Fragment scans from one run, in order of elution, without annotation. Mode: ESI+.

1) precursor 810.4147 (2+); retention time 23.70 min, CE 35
m/e	INTENSITY
666.073	10
680.043	46
681.046	10
722.562	11
736.597	100
737.561	24
787.767	6
788.685	11
794.084	4
801.986	29
1065.426	9
1164.489	16
1165.563	11
1166.526	4
1221.478	7
1222.499	6

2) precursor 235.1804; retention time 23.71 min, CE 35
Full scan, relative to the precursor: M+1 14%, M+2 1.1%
m/e	INTENSITY
86.039	56
87.063	21
151.032	13
166.089	100

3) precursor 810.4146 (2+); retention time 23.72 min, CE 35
m/e	INTENSITY
666.100	13
679.788	31
680.580	35
722.630	16
727.900	7
736.548	100
737.534	24
787.817	10
788.556	12
793.059	6
793.987	4
801.754	15
994.445	5
1065.418	7
1066.380	6
1164.507	19
1165.467	15
1166.634	5
1221.453	9
1222.604	5

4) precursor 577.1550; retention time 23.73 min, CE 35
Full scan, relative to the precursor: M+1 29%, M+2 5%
m/e	INTENSITY
431.072	100

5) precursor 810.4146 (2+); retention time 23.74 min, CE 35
m/e	INTENSITY
666.131	13
679.826	28
680.505	31
722.646	12
727.931	5
736.586	100
737.521	23
788.153	15
793.403	6
801.806	26
802.539	6
994.468	5
1065.445	8
1066.455	5
1164.477	18
1165.463	12
1221.465	6
1222.567	5

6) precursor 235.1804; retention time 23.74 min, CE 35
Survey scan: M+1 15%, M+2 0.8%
m/e	INTENSITY
86.038	53
87.077	24
151.066	12
166.066	100

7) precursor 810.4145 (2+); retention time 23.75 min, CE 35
m/e	INTENSITY
665.863	8
666.481	6
680.063	49
681.054	9
722.624	14
727.794	5
736.614	100
737.577	16
788.110	17
793.413	8
802.017	12
1065.401	8
1066.458	4
1164.491	19
1165.473	11
1221.589	8
1222.512	5

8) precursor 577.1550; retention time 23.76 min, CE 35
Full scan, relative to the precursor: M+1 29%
m/e	INTENSITY
431.085	100

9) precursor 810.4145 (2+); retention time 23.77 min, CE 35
m/e	INTENSITY
666.067	20
667.028	5
680.076	70
681.106	18
722.446	12
723.238	15
728.104	6
736.315	100
737.154	89
787.804	13
788.639	17
793.202	9
794.085	5
801.761	43
802.414	9
994.392	7
1065.456	10
1066.518	7
1164.456	29
1165.486	18
1166.514	6
1221.489	12
1222.510	7

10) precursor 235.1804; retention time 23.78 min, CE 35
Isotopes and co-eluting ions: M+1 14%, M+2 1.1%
m/e	INTENSITY
86.059	72
87.090	20
151.053	12
166.070	100

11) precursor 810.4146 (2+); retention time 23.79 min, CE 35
m/e	INTENSITY
308.114	4
456.284	4
666.071	20
667.120	5
680.070	82
681.040	19
722.362	11
723.069	13
728.165	6
736.343	100
737.067	95
738.185	6
788.105	28
792.728	5
793.386	7
801.436	11
802.064	19
994.337	7
1065.504	12
1066.493	7
1164.480	33
1165.516	20
1166.560	7
1221.515	10
1222.560	8

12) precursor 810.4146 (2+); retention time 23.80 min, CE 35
m/e	INTENSITY
308.198	5
538.305	4
666.122	26
679.858	53
680.558	39
681.411	7
722.570	20
723.497	7
727.718	4
736.379	100
737.051	93
738.076	10
788.096	25
789.142	8
793.588	7
801.941	62
994.396	8
1065.376	14
1066.427	7
1164.480	31
1165.569	22
1166.604	7
1221.507	10
1222.555	8
1223.455	4

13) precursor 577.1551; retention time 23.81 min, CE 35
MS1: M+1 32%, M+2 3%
m/e	INTENSITY
413.245	6
431.044	100

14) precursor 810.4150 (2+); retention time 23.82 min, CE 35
m/e	INTENSITY
456.264	4
666.148	21
667.065	5
680.111	82
681.124	14
722.611	21
727.655	6
736.413	98
737.140	100
788.059	23
789.087	5
793.374	10
801.409	7
802.092	19
994.426	5
1065.363	13
1066.516	7
1164.566	32
1165.548	16
1166.457	7
1221.499	13
1222.591	10

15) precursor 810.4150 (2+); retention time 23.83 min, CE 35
m/e	INTENSITY
666.087	12
680.112	47
681.112	9
722.590	8
736.599	100
737.579	17
787.866	8
788.566	9
801.911	30
1065.419	9
1066.529	5
1164.424	20
1165.492	12
1221.503	6
1222.497	5

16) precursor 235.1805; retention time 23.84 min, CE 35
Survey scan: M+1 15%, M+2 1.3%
m/e	INTENSITY
86.070	100
166.046	23

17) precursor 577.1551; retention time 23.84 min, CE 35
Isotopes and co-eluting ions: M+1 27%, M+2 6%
m/e	INTENSITY
413.057	5
431.080	100

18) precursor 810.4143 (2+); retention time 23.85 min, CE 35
m/e	INTENSITY
666.058	15
680.100	51
681.120	8
722.613	16
727.938	5
736.553	100
737.565	22
787.850	11
788.477	6
793.247	5
801.365	4
801.997	14
1065.433	9
1066.473	5
1164.453	18
1165.469	12
1221.542	9
1222.600	6

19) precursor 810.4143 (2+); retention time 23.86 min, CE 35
m/e	INTENSITY
666.147	13
680.080	47
681.085	9
722.580	10
727.960	5
736.570	100
737.597	24
787.832	8
788.591	12
793.558	5
801.903	33
994.422	5
1065.430	9
1066.483	5
1164.528	21
1165.558	12
1166.492	4
1221.530	7
1222.534	5

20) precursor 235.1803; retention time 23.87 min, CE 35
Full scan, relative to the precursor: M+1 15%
m/e	INTENSITY
86.062	100
166.074	22

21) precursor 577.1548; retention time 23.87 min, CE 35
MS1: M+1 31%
m/e	INTENSITY
413.095	5
431.043	100

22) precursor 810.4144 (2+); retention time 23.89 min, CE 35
m/e	INTENSITY
666.118	11
680.014	44
681.041	13
722.581	12
736.557	100
737.558	20
787.865	8
788.669	11
793.154	4
801.734	12
994.387	4
1065.423	7
1066.466	5
1164.443	17
1165.458	10
1166.494	4
1221.494	8
1222.499	6

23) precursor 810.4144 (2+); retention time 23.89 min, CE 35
m/e	INTENSITY
665.801	7
666.465	4
680.047	48
681.009	11
722.326	6
723.137	8
736.599	100
737.623	19
787.788	8
788.532	12
793.315	5
801.407	7
802.011	24
994.407	5
1065.449	8
1164.435	18
1165.537	13
1221.510	7
1222.515	5

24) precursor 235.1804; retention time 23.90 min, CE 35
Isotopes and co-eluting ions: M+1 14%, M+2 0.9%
m/e	INTENSITY
86.062	100
87.077	7
166.037	27

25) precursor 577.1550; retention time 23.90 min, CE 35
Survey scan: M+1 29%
m/e	INTENSITY
413.140	5
431.034	100

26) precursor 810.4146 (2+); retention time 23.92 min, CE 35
m/e	INTENSITY
308.290	5
456.173	4
666.093	20
667.017	6
680.058	85
681.030	15
722.333	11
723.120	14
736.318	100
737.067	92
738.050	9
787.844	18
788.565	14
793.338	12
801.715	24
802.548	5
994.422	7
995.431	4
1065.371	11
1066.328	8
1164.476	33
1165.548	18
1166.513	6
1221.520	12
1222.575	8

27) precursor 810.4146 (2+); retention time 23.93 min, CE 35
m/e	INTENSITY
666.089	14
680.080	49
681.104	12
722.610	11
736.595	100
737.588	18
788.068	16
789.145	4
793.202	5
801.408	5
802.040	26
994.336	5
1065.374	8
1066.427	5
1164.460	17
1165.536	13
1166.525	4
1221.498	8
1222.570	5

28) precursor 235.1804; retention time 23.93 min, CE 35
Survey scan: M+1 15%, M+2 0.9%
m/e	INTENSITY
86.056	100
87.060	6
166.093	22

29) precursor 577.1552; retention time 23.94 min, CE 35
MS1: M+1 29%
m/e	INTENSITY
413.121	5
431.064	100

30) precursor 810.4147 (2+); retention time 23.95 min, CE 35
m/e	INTENSITY
666.048	15
680.064	55
681.052	13
722.627	15
736.567	100
737.501	23
787.996	18
793.520	10
801.484	7
802.096	10
994.396	5
1065.468	10
1066.466	6
1164.468	19
1165.515	14
1166.472	5
1221.564	8
1222.581	6

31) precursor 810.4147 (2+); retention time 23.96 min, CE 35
m/e	INTENSITY
666.018	12
680.076	43
680.969	9
722.571	10
736.621	100
737.644	18
787.839	11
788.574	11
793.614	6
801.994	34
994.490	4
1065.400	7
1066.451	4
1164.514	20
1165.461	10
1166.441	4
1221.455	7
1222.576	5

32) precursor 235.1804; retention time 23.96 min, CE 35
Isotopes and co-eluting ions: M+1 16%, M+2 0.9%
m/e	INTENSITY
86.059	100
87.123	5
166.118	26

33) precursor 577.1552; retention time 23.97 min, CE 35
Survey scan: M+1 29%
m/e	INTENSITY
413.084	5
431.040	100

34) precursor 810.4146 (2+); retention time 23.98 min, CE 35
m/e	INTENSITY
308.183	5
665.857	12
666.531	11
679.783	42
680.515	43
681.527	6
722.611	21
727.972	7
736.307	91
737.076	100
788.013	21
788.987	5
793.154	9
794.040	9
801.800	19
994.439	5
995.394	4
1065.488	14
1066.436	5
1164.415	30
1165.534	18
1166.604	7
1221.429	10
1222.462	8

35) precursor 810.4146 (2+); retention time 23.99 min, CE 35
m/e	INTENSITY
665.800	7
666.493	7
679.786	30
680.476	26
681.310	6
722.368	7
722.971	7
736.606	100
737.411	21
738.051	6
787.817	7
788.469	11
789.169	5
793.125	5
801.783	25
802.580	6
994.402	5
1065.462	8
1066.501	5
1164.482	16
1165.542	11
1166.462	4
1221.479	8
1222.597	5

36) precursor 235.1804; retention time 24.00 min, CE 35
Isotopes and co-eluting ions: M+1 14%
m/e	INTENSITY
86.089	100
87.078	5
151.053	4
166.100	25

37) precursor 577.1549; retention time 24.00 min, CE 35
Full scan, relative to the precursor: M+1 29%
m/e	INTENSITY
413.175	5
431.035	100

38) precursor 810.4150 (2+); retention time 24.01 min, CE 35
m/e	INTENSITY
665.982	9
666.665	5
680.078	49
680.896	8
722.615	10
723.596	5
736.626	100
737.566	17
788.144	14
793.254	6
802.012	12
994.468	5
1065.491	7
1164.434	18
1165.463	11
1221.536	7
1222.608	4

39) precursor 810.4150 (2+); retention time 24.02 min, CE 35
m/e	INTENSITY
308.191	4
665.809	9
666.608	12
680.100	75
681.124	17
722.666	18
723.590	5
727.812	4
736.364	99
737.123	100
788.070	26
789.042	9
793.066	8
794.058	5
801.804	41
802.574	9
994.498	7
1065.496	13
1066.545	6
1164.485	26
1165.476	18
1166.527	6
1221.425	11
1222.507	7

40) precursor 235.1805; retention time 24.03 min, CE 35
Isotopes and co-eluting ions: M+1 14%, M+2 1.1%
m/e	INTENSITY
86.067	100
166.060	23
219.027	5

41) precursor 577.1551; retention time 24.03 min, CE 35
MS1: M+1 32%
m/e	INTENSITY
413.146	5
431.069	100

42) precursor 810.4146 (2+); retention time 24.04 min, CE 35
m/e	INTENSITY
666.070	10
667.088	4
680.083	52
680.880	8
681.623	5
722.671	12
736.606	100
737.618	17
787.858	10
788.599	11
793.365	8
801.923	14
994.389	4
995.463	4
1065.409	8
1164.486	17
1165.469	12
1166.485	5
1221.518	6
1222.604	4

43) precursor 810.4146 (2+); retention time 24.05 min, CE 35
m/e	INTENSITY
308.220	5
439.104	4
666.046	21
667.084	9
680.039	78
680.933	22
722.543	17
723.438	6
736.326	94
737.029	100
738.058	8
788.127	31
789.056	7
793.133	9
794.098	9
801.984	60
994.532	5
995.408	4
1065.472	15
1066.491	8
1164.472	32
1165.450	23
1166.492	7
1221.516	14
1222.596	9

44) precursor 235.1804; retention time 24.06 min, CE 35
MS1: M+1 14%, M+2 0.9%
m/e	INTENSITY
86.089	100
166.100	23

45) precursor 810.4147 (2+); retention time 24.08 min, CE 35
m/e	INTENSITY
666.053	13
680.091	53
681.033	12
722.693	14
727.615	4
736.565	100
737.501	20
788.045	14
788.975	5
793.195	8
801.873	16
994.474	4
1065.422	8
1066.491	6
1164.483	20
1165.520	10
1166.446	4
1221.504	8
1222.523	6

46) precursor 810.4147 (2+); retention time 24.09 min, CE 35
m/e	INTENSITY
666.220	12
679.887	28
680.543	25
681.609	4
722.344	5
723.221	6
736.569	100
737.546	17
788.090	17
793.211	4
801.809	28
802.580	5
994.458	5
1065.529	10
1066.438	5
1164.503	18
1165.495	11
1166.474	5
1221.543	7
1222.573	4

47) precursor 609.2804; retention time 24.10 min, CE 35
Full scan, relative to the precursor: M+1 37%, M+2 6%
m/e	INTENSITY
195.061	16
196.093	6
236.132	8
365.272	9
366.241	15
368.244	8
369.326	9
397.187	58
398.204	95
436.174	10
437.320	13
448.182	72
449.195	100
577.447	9
578.401	35
592.284	6
593.360	5

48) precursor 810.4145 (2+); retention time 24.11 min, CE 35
m/e	INTENSITY
308.135	4
666.067	21
667.154	4
680.087	79
681.089	17
722.653	19
727.829	7
736.421	100
737.042	83
738.019	8
788.080	26
788.945	5
793.312	10
794.068	4
801.753	23
802.484	4
994.488	7
1065.456	13
1066.496	8
1164.473	30
1165.449	18
1166.544	5
1221.509	12
1222.576	9

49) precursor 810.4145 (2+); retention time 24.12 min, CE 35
m/e	INTENSITY
665.878	7
666.630	8
680.070	49
681.059	11
722.379	5
723.096	8
736.590	100
737.575	16
788.039	14
788.965	4
793.269	6
794.168	4
801.815	28
802.646	6
994.412	4
1065.457	8
1066.462	4
1164.412	18
1165.506	11
1221.447	8
1222.568	5

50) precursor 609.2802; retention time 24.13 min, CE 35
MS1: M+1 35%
m/e	INTENSITY
195.045	20
196.074	6
236.115	11
365.244	9
366.280	13
368.121	10
369.277	10
397.203	71
398.258	100
436.233	9
437.174	14
448.232	83
449.257	98
577.307	11
578.302	35
592.193	5
593.292	5

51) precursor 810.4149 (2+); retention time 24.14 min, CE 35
m/e	INTENSITY
665.829	7
666.518	10
680.121	49
681.067	8
722.324	6
722.936	6
736.576	100
737.598	16
788.032	15
793.249	5
794.040	4
801.975	13
1065.391	8
1066.401	4
1164.406	19
1165.526	10
1221.468	8
1222.580	5

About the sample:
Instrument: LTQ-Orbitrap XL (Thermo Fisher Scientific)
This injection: a blank or control run
Study: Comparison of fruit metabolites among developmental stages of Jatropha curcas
